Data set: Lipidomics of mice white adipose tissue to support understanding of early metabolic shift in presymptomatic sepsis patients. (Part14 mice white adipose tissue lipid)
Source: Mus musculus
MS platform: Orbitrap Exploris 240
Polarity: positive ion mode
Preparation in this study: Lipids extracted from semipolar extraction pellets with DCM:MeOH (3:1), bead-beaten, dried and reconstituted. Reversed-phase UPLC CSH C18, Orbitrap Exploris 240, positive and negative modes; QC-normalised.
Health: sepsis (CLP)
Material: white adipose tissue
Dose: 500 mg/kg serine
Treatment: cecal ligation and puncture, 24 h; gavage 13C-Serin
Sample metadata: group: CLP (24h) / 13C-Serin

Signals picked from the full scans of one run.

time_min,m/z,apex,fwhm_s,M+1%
16.24,1424.391,8.2e5,3,124
16.24,782.722,7.2e5,9,72
16.24,808.740,6.8e5,5,-
16.24,927.743,5.7e5,2,-
16.24,1287.349,4.9e5,3,84
16.24,482.405,3.5e5,13,-
16.24,361.366,3.4e5,12,-
16.24,953.760,3.1e5,3,-
16.25,929.757,2.5e6,4,65
16.25,945.730,1.5e6,4,66
16.26,1100.312,2.5e6,3,201
16.27,936.789,9.9e5,3,134
16.27,936.288,4.7e5,3,-
16.28,835.758,1.8e6,7,30
16.28,839.710,1.2e6,5,62
16.28,891.820,7.2e5,5,-
16.28,876.801,6.6e5,5,53
16.28,855.684,6.3e5,5,54
16.29,865.726,3.3e6,5,60
16.29,917.836,2.1e6,4,36
16.29,881.700,1.8e6,4,55
16.32,891.741,2.8e6,5,63
16.32,943.852,1.9e6,5,41
16.32,907.715,1.6e6,6,62
16.32,955.773,3.8e5,5,65
16.32,971.746,3.0e5,5,54
16.33,950.817,8.7e5,8,71
16.33,721.580,3.8e5,9,-
16.33,1006.879,3.6e5,5,72
16.33,705.582,2.9e5,9,-
16.34,912.801,2.3e6,4,64
16.34,968.863,1.0e6,4,73
16.34,917.758,9.8e5,4,61
16.34,933.731,5.6e5,4,64
16.34,288.922,5.0e5,13,-
16.36,226.951,3.3e5,11,-
16.37,1137.321,1.9e6,3,217
16.38,884.854,1.4e6,3,-
16.38,856.818,8.7e5,3,-
16.38,833.748,7.2e5,3,-
16.38,870.835,7.1e5,3,-
16.38,855.814,6.9e5,4,-
16.38,899.876,4.0e5,3,-
16.39,828.792,3.4e6,4,-
16.39,827.710,2.3e6,4,63
16.39,843.683,9.1e5,4,63
16.39,973.297,7.0e5,3,141
16.39,801.693,5.3e5,3,57
16.39,913.892,4.9e5,3,-
16.39,708.512,2.9e5,11,51
16.40,869.699,3.2e6,5,68
16.40,864.801,1.9e6,3,74
16.40,838.787,4.1e5,3,-
16.42,796.739,3.1e6,5,56
16.42,554.176,5.1e5,8,-
16.44,203.086,1.9e6,5,-
16.44,601.519,1.1e6,4,-
16.44,947.728,6.3e5,4,-
16.44,575.503,6.3e5,5,-
16.44,218.699,5.6e5,5,-
16.44,227.451,5.5e5,6,-
16.44,484.385,4.3e5,8,-
16.44,965.719,3.6e5,7,-
16.45,915.816,1.3e6,5,-
16.45,941.828,9.6e5,5,-
16.45,914.817,9.3e5,4,-
16.45,973.744,7.9e5,6,-
16.45,948.734,7.1e5,3,-
16.45,225.203,7.0e5,4,-
16.45,963.713,6.9e5,5,-
16.45,570.458,3.6e5,25,-
16.45,776.571,3.0e5,8,-
16.46,970.876,1.7e6,5,75
16.46,468.389,5.3e5,5,-
16.46,218.950,4.2e5,4,-
16.46,242.121,2.8e5,115,-
16.47,964.717,7.5e5,7,-
16.47,898.723,5.7e5,7,-
16.47,953.835,3.6e5,5,-
16.48,968.865,2.1e6,5,79
16.48,954.847,1.4e6,4,84
16.48,1174.331,1.3e6,3,210
16.49,931.774,2.9e6,3,70
16.49,947.746,1.5e6,3,71
16.49,952.832,3.5e5,8,-
16.52,1010.308,4.7e5,3,152
16.54,811.759,4.2e5,9,-
16.55,836.770,9.6e5,5,61
16.55,841.726,4.9e5,5,57
16.55,815.710,3.6e5,7,56
16.55,893.836,3.3e5,5,-
16.56,862.786,2.3e6,5,59
16.56,867.741,1.1e6,5,58
16.56,883.715,5.7e5,6,60
16.58,888.802,3.5e6,5,61
16.58,893.757,1.8e6,6,63
16.58,909.731,9.5e5,5,59
16.58,1211.340,9.3e5,3,235
16.59,914.817,2.0e6,5,67
16.59,919.773,9.6e5,5,66
16.59,970.880,8.6e5,5,64
16.59,935.747,5.6e5,5,64
16.63,1047.817,5.6e5,3,163
16.68,1248.350,7.4e5,3,222
16.69,892.833,3.2e6,5,69
16.69,871.715,1.7e6,5,59
16.69,202.078,1.6e6,5,-
16.69,917.828,5.1e5,5,-
16.69,203.086,3.7e5,5,-
16.69,845.700,3.2e5,5,73
16.69,966.733,3.2e5,5,61
16.69,577.519,3.2e5,3,-
16.69,774.691,3.0e5,31,-
16.71,880.831,2.3e6,4,37
16.71,829.725,8.3e5,5,58
16.71,866.818,6.9e5,5,71
16.71,891.815,3.5e5,3,-
16.71,976.765,3.0e5,4,-
16.71,709.518,3.0e5,4,-
16.72,943.843,4.3e5,6,-
16.72,760.463,2.9e5,17,45
16.73,933.789,2.8e6,4,62
16.73,970.880,1.9e6,4,67
16.73,956.863,1.3e6,5,68
16.73,992.745,3.5e5,7,80
16.74,949.761,1.4e6,5,65
16.74,955.851,6.4e5,4,-
16.74,954.848,6.0e5,5,-
16.74,722.528,3.4e5,268,-
16.76,1285.359,5.1e5,3,238
16.84,895.772,3.9e5,5,73
16.85,890.816,9.7e5,5,58
16.85,1322.868,8.6e5,3,176
16.85,947.883,4.4e5,5,-
16.85,864.801,4.2e5,6,60
16.85,921.788,3.6e5,5,61
16.85,1322.369,3.3e5,3,-
16.85,895.853,2.8e5,5,29
16.86,916.830,9.7e5,5,66
16.86,972.896,6.0e5,4,70
16.86,838.786,5.1e5,8,56
16.87,860.807,3.2e5,3,59
16.88,675.678,2.5e6,3,54
16.88,1332.316,9.7e5,3,-
16.88,680.634,8.0e5,4,52
16.88,1354.251,6.7e5,5,96
16.88,1026.996,4.4e5,4,77
16.88,1316.295,4.4e5,3,93
16.88,1337.258,4.0e5,5,-
16.88,696.608,2.9e5,5,57
16.96,904.833,2.9e6,5,60
16.96,960.895,1.8e6,5,67
16.96,930.849,1.7e6,5,65
16.96,909.788,1.5e6,5,61
16.96,986.911,9.4e5,5,65
16.96,935.804,8.7e5,5,65
16.96,883.773,8.6e5,4,56
16.96,925.762,7.7e5,5,63
16.96,946.880,6.3e5,5,65
16.96,951.778,4.8e5,5,56
16.96,958.878,3.6e5,5,-
16.97,878.817,1.6e6,4,65
16.97,934.879,1.2e6,4,59
16.97,899.745,3.9e5,4,59
16.97,956.864,3.7e5,5,73
16.97,920.864,3.5e5,4,61
16.98,852.802,9.8e5,5,55
16.98,908.864,7.0e5,5,55
16.98,857.757,5.5e5,4,54
17.01,1396.888,4.7e5,3,165
17.23,885.789,3.1e5,5,69
17.24,880.832,6.3e5,5,61
17.24,936.895,4.1e5,5,64
17.47,908.864,3.7e5,5,63
17.47,964.927,2.9e5,5,55
18.84,488.301,6.8e5,3,-
18.98,371.240,3.9e5,270,-
19.60,228.105,7.8e5,198,-
20.53,721.579,4.1e5,258,-
20.96,216.923,3.0e5,199,-
20.99,388.394,2.8e6,383,29
20.99,360.363,1.5e6,168,28
21.00,295.957,6.7e5,14,7
21.00,217.105,3.3e5,59,-
21.01,272.944,5.2e5,7,14
21.02,226.951,1.4e6,8,4
21.02,497.480,5.9e5,3,73
21.02,430.914,5.7e5,7,-
21.02,331.989,3.7e5,3,67
21.02,498.901,3.5e5,6,-
21.02,566.889,3.4e5,5,-
21.02,408.919,2.9e5,7,26
21.03,362.926,4.2e5,7,-
21.03,424.897,3.5e5,8,-
21.03,395.411,2.7e5,4,33
21.04,288.922,8.3e5,12,-
21.30,513.843,3.4e5,5,-
21.30,786.601,2.8e5,4,45
21.42,513.843,5.2e5,3,-
